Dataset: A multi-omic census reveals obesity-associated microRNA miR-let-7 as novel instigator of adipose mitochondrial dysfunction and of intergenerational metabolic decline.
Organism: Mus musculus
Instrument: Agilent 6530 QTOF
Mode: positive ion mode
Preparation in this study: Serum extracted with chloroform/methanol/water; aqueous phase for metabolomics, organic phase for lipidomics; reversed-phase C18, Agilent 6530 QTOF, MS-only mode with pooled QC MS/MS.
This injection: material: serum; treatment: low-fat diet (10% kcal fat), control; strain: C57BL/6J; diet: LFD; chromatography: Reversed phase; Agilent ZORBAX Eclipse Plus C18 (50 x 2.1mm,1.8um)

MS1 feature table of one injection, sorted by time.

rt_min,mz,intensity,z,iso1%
3.50,550.162,2.2e3,1,39
3.50,520.204,1.0e3,-,-
3.50,148.073,9.7e2,-,-
3.50,212.093,9.2e2,-,-
3.50,795.431,8.5e2,-,-
3.50,247.114,8.3e2,-,-
3.50,172.095,7.8e2,-,-
3.51,190.108,2.0e3,-,-
3.51,250.042,1.2e3,-,-
3.51,148.079,9.2e2,-,-
3.51,298.117,7.2e2,-,-
3.51,369.113,1.4e3,-,-
3.52,262.165,1.1e3,-,-
3.52,144.033,7.0e2,-,-
3.53,321.064,9.5e2,-,-
3.53,183.983,7.4e2,-,-
3.54,195.120,1.0e3,-,-
3.54,139.966,9.5e2,-,-
3.54,250.093,2.8e3,-,-
3.54,195.994,1.2e3,-,-
3.54,321.057,7.6e2,-,-
3.54,86.096,7.0e2,-,-
3.54,96.960,7.0e2,-,-
3.55,194.118,3.1e3,-,-
3.55,305.086,1.7e3,-,-
3.55,224.126,1.3e3,-,-
3.55,61.038,9.6e2,-,-
3.55,177.102,7.3e2,-,-
3.56,136.051,2.1e3,-,-
3.56,204.121,7.3e2,-,-
3.56,84.960,1.2e3,-,-
3.57,425.688,1.6e3,-,-
3.57,417.698,1.4e3,-,-
3.57,487.739,1.2e3,-,-
3.58,834.394,2.8e3,-,-
3.58,373.036,2.7e3,-,-
3.58,433.671,2.5e3,2,61
3.58,99.045,1.8e3,-,-
3.58,418.693,1.5e3,2,59
3.58,155.012,1.4e3,-,-
3.58,197.037,1.3e3,-,-
3.58,419.314,1.2e3,-,-
3.58,246.007,9.7e2,-,-
3.58,225.056,8.7e2,-,-
3.58,555.275,8.3e2,-,-
3.58,43.055,8.1e2,-,-
3.58,169.060,8.1e2,-,-
3.58,397.705,4.3e3,2,37
3.58,128.066,2.9e3,-,-
3.58,117.054,2.6e3,-,-
3.58,71.050,2.6e3,-,-
3.58,241.027,2.5e3,-,-
3.58,99.042,2.3e3,-,-
3.58,81.033,1.3e3,-,-
3.58,530.136,1.3e3,-,-
3.58,442.086,1.2e3,-,-
3.58,103.050,1.0e3,-,-
3.58,161.540,8.0e2,-,-
3.59,265.080,3.8e3,-,-
3.59,432.134,3.3e3,-,-
3.59,379.055,3.1e3,-,-
3.59,190.044,1.2e3,-,-
3.59,393.136,1.2e3,-,-
3.59,184.029,1.2e3,-,-
3.59,267.096,1.5e3,-,-
3.59,257.099,1.4e3,-,-
3.59,310.132,1.0e3,-,-
3.59,207.986,8.7e2,-,-
3.59,401.057,7.6e2,-,-
3.60,237.085,2.4e3,-,-
3.60,370.158,1.7e3,-,-
3.61,154.966,1.1e3,-,-
3.61,263.078,1.0e3,-,-
3.61,156.041,9.4e2,-,-
3.61,333.094,4.2e3,-,-
3.61,355.078,1.8e3,-,-
3.61,221.093,1.7e3,-,-
3.61,378.140,8.5e2,-,-
3.61,245.099,7.9e2,-,-
3.62,318.153,3.7e3,-,-
3.62,190.107,1.9e3,-,-
3.62,212.090,1.7e3,-,-
3.62,139.963,1.1e3,-,-
3.62,184.985,7.6e2,-,-
3.62,116.071,2.7e3,-,-
3.62,172.096,2.0e3,-,-
3.62,176.092,2.0e3,-,-
3.62,201.994,1.6e3,-,-
3.62,345.985,1.5e3,-,-
3.62,263.075,1.0e3,-,-
3.62,351.995,9.4e2,-,-
3.63,131.930,7.7e2,-,-
3.63,402.978,7.2e2,-,-
3.63,217.108,1.1e3,-,-
3.63,103.046,7.4e2,-,-
3.64,151.096,9.5e2,-,-
3.64,173.080,2.2e3,-,-
3.64,253.116,1.2e3,-,-
3.65,276.180,2.8e3,-,-
3.65,81.938,1.6e3,-,-
